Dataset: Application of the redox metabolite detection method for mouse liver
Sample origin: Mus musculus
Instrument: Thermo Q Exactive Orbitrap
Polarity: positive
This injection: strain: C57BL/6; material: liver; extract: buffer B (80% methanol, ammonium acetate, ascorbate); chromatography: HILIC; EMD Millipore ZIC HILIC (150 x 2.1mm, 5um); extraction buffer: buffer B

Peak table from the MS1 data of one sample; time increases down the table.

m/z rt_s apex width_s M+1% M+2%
197.017 1100 1.2e5 193 - -
126.055 1100 9.2e4 9 - -
139.018 1102 1.2e5 12 - -
294.206 1102 2.9e4 32 - -
354.285 1102 2.5e4 12 - -
226.097 1102 2.1e4 50 - -
155.082 1102 1.9e4 27 - -
460.269 1102 1.7e4 26 - -
113.071 1103 2.1e4 20 - -
167.082 1103 1.9e4 47 - -
375.902 1105 2.9e4 149 - -
335.907 1105 2.5e4 140 - -
237.169 1105 2.3e4 20 - -
685.202 1105 2.0e4 27 - -
87.044 1105 2.0e4 20 - -
580.322 1106 4.0e4 139 - -
352.921 1106 2.9e4 235 - -
166.098 1106 2.2e4 12 - -
139.050 1108 6.6e4 9 - -
535.265 1108 3.5e4 335 - -
413.884 1108 2.6e4 133 - -
137.096 1108 2.4e4 77 - -
96.044 1108 2.3e4 222 - -
759.220 1108 2.0e4 21 - -
251.070 1108 1.8e4 20 - -
522.281 1108 1.7e4 15 - -
126.055 1109 9.6e4 18 - -
438.841 1109 3.2e4 211 - -
285.200 1109 2.8e4 143 - -
340.915 1109 2.7e4 148 - -
174.113 1109 2.4e4 12 - -
212.164 1109 2.3e4 80 - -
405.300 1109 2.1e4 44 - -
424.363 1109 1.9e4 23 - -
332.162 1109 1.8e4 24 - -
394.352 1109 1.8e4 18 - -
166.064 1109 1.7e4 20 - -
117.102 1111 2.4e4 35 - -
137.046 1111 2.2e4 41 - -
251.047 1112 2.1e4 75 - -
526.431 1112 1.8e4 36 - -
139.050 1114 6.4e4 21 - -
280.162 1114 2.3e4 41 - -
163.079 1114 2.1e4 14 - -
220.920 1114 2.0e4 26 - -
99.055 1114 1.9e4 26 - -
309.227 1114 1.8e4 17 - -
280.105 1117 2.6e4 173 - -
230.175 1117 2.4e4 247 - -
223.096 1117 2.2e4 66 - -
159.157 1117 1.8e4 11 - -
139.018 1118 1.2e5 14 - -
758.220 1118 3.4e4 48 - -
173.154 1118 2.5e4 81 - -
137.071 1118 2.1e4 9 - -
327.078 1120 1.9e4 57 - -
211.952 1120 1.9e4 20 - -
203.143 1121 1.9e4 24 - -
151.075 1121 1.9e4 30 - -
191.128 1121 1.9e4 30 - -
156.991 1121 1.9e4 11 - -
125.060 1121 1.8e4 9 - -
412.850 1123 1.9e4 23 - -
136.076 1123 1.9e4 35 - -
759.221 1124 3.4e4 24 - -
170.118 1124 2.9e4 220 - -
612.181 1124 2.4e4 87 - -
127.112 1124 2.4e4 178 - -
237.170 1124 1.8e4 18 - -
187.097 1124 1.8e4 15 - -
314.147 1124 1.8e4 12 - -
239.102 1126 2.2e4 66 - -
155.990 1126 2.0e4 24 - -
187.181 1126 1.9e4 11 - -
215.164 1126 1.8e4 27 - -
424.363 1126 1.7e4 14 - -
98.984 1127 5.1e4 110 - -
685.201 1127 1.8e4 15 - -
371.315 1129 1.8e4 26 - -
219.971 1129 1.8e4 17 - -
120.972 1130 5.2e4 50 - -
144.043 1130 1.9e4 41 - -
338.894 1130 1.8e4 41 - -
126.055 1132 8.8e4 20 - -
247.227 1132 2.2e4 18 - -
195.983 1134 2.6e4 68 - -
339.131 1134 2.1e4 41 - -
210.112 1134 1.9e4 12 - -
360.864 1134 1.8e4 27 - -
139.018 1135 9.7e4 6 - -
139.050 1135 5.1e4 6 - -
418.893 1135 2.7e4 66 - -
378.874 1137 4.3e4 71 - -
164.107 1137 1.9e4 23 - -
260.912 1138 2.3e4 110 - -
278.269 1138 2.1e4 39 - -
193.122 1138 1.9e4 17 - -
251.070 1138 1.9e4 6 - -
196.967 1140 4.5e4 75 - -
334.873 1140 3.3e4 57 - -
285.200 1140 2.3e4 45 - -
139.050 1141 5.9e4 6 - -
200.128 1141 2.1e4 56 - -
226.097 1141 2.1e4 18 - -
153.066 1141 2.0e4 23 - -
88.112 1141 1.8e4 24 - -
208.133 1141 1.7e4 26 - -
400.856 1143 4.1e4 56 - -
112.095 1143 2.5e4 169 - -
338.894 1143 2.1e4 17 - -
213.185 1143 1.7e4 14 - -
219.983 1144 8.8e4 180 - -
213.215 1144 2.0e4 15 - -
182.024 1144 1.7e4 59 - -
322.295 1146 2.3e4 32 - -
211.200 1146 2.2e4 54 - -
250.086 1146 2.1e4 41 - -
204.087 1146 1.9e4 11 - -
180.003 1146 1.7e4 15 - -
74.094 1147 2.9e4 48 - -
137.046 1147 2.5e4 33 - -
184.133 1147 1.9e4 18 - -
327.116 1149 2.5e4 33 - -
439.220 1149 2.1e4 23 - -
214.940 1149 2.0e4 35 - -
104.107 1150 4.4e4 68 - -
133.101 1150 2.4e4 15 - -
112.076 1150 2.2e4 11 - -
129.066 1150 2.2e4 50 - -
196.105 1150 2.1e4 32 - -
144.043 1150 2.0e4 24 - -
297.925 1152 2.3e4 45 - -
125.037 1152 2.1e4 18 - -
251.046 1152 1.7e4 15 - -
140.959 1152 1.7e4 14 - -
422.864 1153 4.2e4 75 - -
167.082 1153 1.9e4 47 - -
298.922 1153 1.8e4 48 - -
183.149 1153 1.8e4 29 - -
126.055 1155 9.9e4 14 - -
438.378 1155 2.1e4 27 - -
344.227 1155 2.0e4 30 - -
344.887 1155 1.9e4 11 - -
114.066 1155 1.8e4 11 - -
218.949 1156 1.4e5 109 - -
186.944 1156 9.5e4 94 - -
124.112 1156 2.9e4 53 - -
278.928 1156 1.8e4 23 - -
100.024 1156 1.8e4 36 - -
198.962 1156 1.8e4 11 - -
362.898 1158 8.9e4 60 - -
300.897 1158 4.5e4 44 - -
157.086 1158 2.7e4 71 - -
428.843 1158 2.6e4 47 - -
173.165 1158 2.1e4 20 - -
366.869 1159 3.6e4 26 - -
166.086 1159 2.8e4 94 - -
422.838 1159 2.5e4 33 - -
159.065 1159 2.1e4 63 - -
237.170 1159 2.0e4 15 - -
98.984 1161 3.7e4 17 - -
240.931 1161 3.6e4 74 - -
186.912 1161 3.2e4 75 - -
202.934 1161 2.7e4 56 - -
405.300 1161 2.0e4 41 - -
280.911 1162 3.1e4 44 - -
121.101 1162 1.7e4 15 - -
188.129 1164 2.7e4 262 - -
384.880 1164 2.6e4 21 - -
126.055 1165 9.8e4 12 - -
139.050 1165 5.7e4 9 - -
284.920 1165 4.7e4 56 - -
322.879 1165 3.6e4 80 - -
388.851 1165 2.8e4 65 - -
184.920 1165 2.6e4 36 - -
114.055 1165 2.6e4 261 - -
127.112 1165 2.2e4 24 - -
166.098 1165 2.1e4 35 - -
152.071 1165 2.0e4 32 - -
236.164 1165 1.7e4 14 - -
348.878 1167 3.8e4 41 - -
122.096 1167 3.0e4 326 - -
189.149 1167 2.4e4 60 - -
488.358 1167 1.9e4 27 - -
111.117 1167 1.9e4 27 - -
482.405 1167 1.7e4 21 - -
308.885 1168 1.5e5 53 - -
268.893 1168 1.1e5 69 - -
538.806 1168 3.5e4 23 - -
226.904 1168 2.7e4 47 - -
225.196 1168 2.7e4 95 - -
181.122 1168 2.3e4 63 - -
226.097 1168 2.2e4 95 - -
416.373 1168 2.2e4 12 - -
685.202 1168 2.0e4 21 - -
79.021 1168 1.8e4 30 - -
242.914 1170 1.0e5 62 - -
226.936 1170 7.0e4 66 - -
126.128 1170 2.4e4 18 - -
272.915 1170 2.2e4 27 - -
